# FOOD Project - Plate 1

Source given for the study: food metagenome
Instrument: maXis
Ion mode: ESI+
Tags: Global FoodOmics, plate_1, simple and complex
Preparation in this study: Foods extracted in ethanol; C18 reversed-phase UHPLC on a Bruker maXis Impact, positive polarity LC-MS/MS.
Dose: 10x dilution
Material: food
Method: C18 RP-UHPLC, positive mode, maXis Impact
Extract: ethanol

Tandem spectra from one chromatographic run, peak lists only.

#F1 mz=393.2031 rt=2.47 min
{"peakList": [[70.0663, 140], [84.0821, 152], [85.0810, 63], [86.0968, 67], [104.0555, 82], [110.0716, 1000], [120.0816, 76], [129.1030, 559], [176.1197, 61], [209.1019, 106], [227.1132, 345], [228.1102, 82], [231.1229, 123], [251.1524, 82]]}

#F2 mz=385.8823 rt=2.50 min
{"peakList": [[70.0663, 235], [84.0452, 89], [110.0713, 1000], [129.0664, 57], [129.1035, 124], [155.0933, 85], [183.1494, 161], [211.1436, 56], [227.1041, 68], [231.1237, 495], [232.1268, 74], [235.1189, 125], [266.1259, 54], [330.1907, 60]]}

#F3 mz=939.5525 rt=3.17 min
{"peakList": [[226.1181, 38], [355.1612, 70], [454.2277, 40], [519.3157, 40], [585.3263, 104], [586.3271, 33], [646.8931, 47], [647.3922, 31], [823.9661, 34], [824.4702, 34], [873.5041, 43], [874.0068, 47], [930.5461, 35], [939.5535, 1000]]}

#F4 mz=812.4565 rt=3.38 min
{"peakList": [[183.1506, 84], [211.1434, 116], [226.1187, 111], [258.1082, 93], [339.2049, 104], [355.1608, 227], [454.2306, 209], [468.2487, 275], [539.3186, 152], [567.3182, 470], [568.3209, 199], [680.3989, 152], [699.3704, 96], [812.4577, 1000]]}

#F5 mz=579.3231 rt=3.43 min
{"peakList": [[136.0761, 1000], [137.0793, 81], [169.1346, 175], [175.1197, 91], [181.0979, 485], [197.1289, 105], [258.1108, 71], [275.1039, 107], [292.1300, 315], [354.2163, 100], [411.2375, 106], [421.1736, 95], [428.2628, 193], [541.3484, 156]]}

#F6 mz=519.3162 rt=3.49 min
{"peakList": [[70.0670, 442], [84.0816, 236], [86.0979, 266], [129.1024, 838], [136.0769, 979], [199.1087, 621], [213.0890, 282], [226.1183, 459], [227.1043, 486], [230.1150, 851], [233.1300, 323], [243.1341, 425], [261.1246, 255], [358.1980, 1000]]}

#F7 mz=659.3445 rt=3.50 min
{"peakList": [[70.0666, 51], [171.1136, 41], [217.1345, 213], [218.1372, 29], [245.1149, 1000], [246.1180, 122], [268.1667, 105], [316.1670, 28], [387.2414, 37], [392.1840, 65], [415.2368, 38], [489.2377, 185], [490.2404, 53], [659.3452, 32]]}

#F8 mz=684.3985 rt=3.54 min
{"peakList": [[86.0969, 100], [213.0882, 80], [215.1399, 144], [230.1145, 1000], [231.1174, 130], [243.1349, 888], [244.1392, 136], [329.1830, 77], [356.2206, 480], [357.2226, 97], [427.2937, 59], [455.2881, 141], [681.3276, 359], [682.3293, 185]]}

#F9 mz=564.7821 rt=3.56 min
{"peakList": [[70.0668, 343], [110.0713, 365], [120.0819, 361], [136.0765, 1000], [155.0829, 364], [217.1326, 768], [233.1293, 496], [245.1280, 378], [252.1139, 208], [261.1241, 408], [337.2234, 273], [357.1533, 533], [361.1869, 182], [502.2775, 229]]}

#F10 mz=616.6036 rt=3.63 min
{"peakList": [[70.0670, 277], [84.0454, 236], [129.1032, 1000], [169.1346, 229], [198.1258, 213], [200.1047, 493], [201.0890, 457], [216.1358, 606], [226.1207, 371], [297.1945, 228], [315.2053, 458], [354.2166, 247], [425.2563, 214], [428.2902, 307]]}

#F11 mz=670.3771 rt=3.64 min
{"peakList": [[70.0667, 400], [84.0454, 404], [101.0719, 429], [129.1035, 661], [200.1043, 989], [201.0886, 1000], [216.0995, 652], [216.1360, 532], [218.1152, 568], [226.1202, 721], [354.2164, 544], [425.2542, 351], [530.2993, 528], [643.3826, 612]]}

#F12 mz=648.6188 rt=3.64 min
{"peakList": [[70.0663, 425], [101.0719, 339], [129.1032, 816], [169.1348, 839], [185.1662, 622], [197.1296, 382], [198.1254, 381], [200.1051, 754], [201.0882, 751], [218.1149, 343], [226.1199, 1000], [354.2164, 621], [425.2544, 634], [524.3242, 425]]}
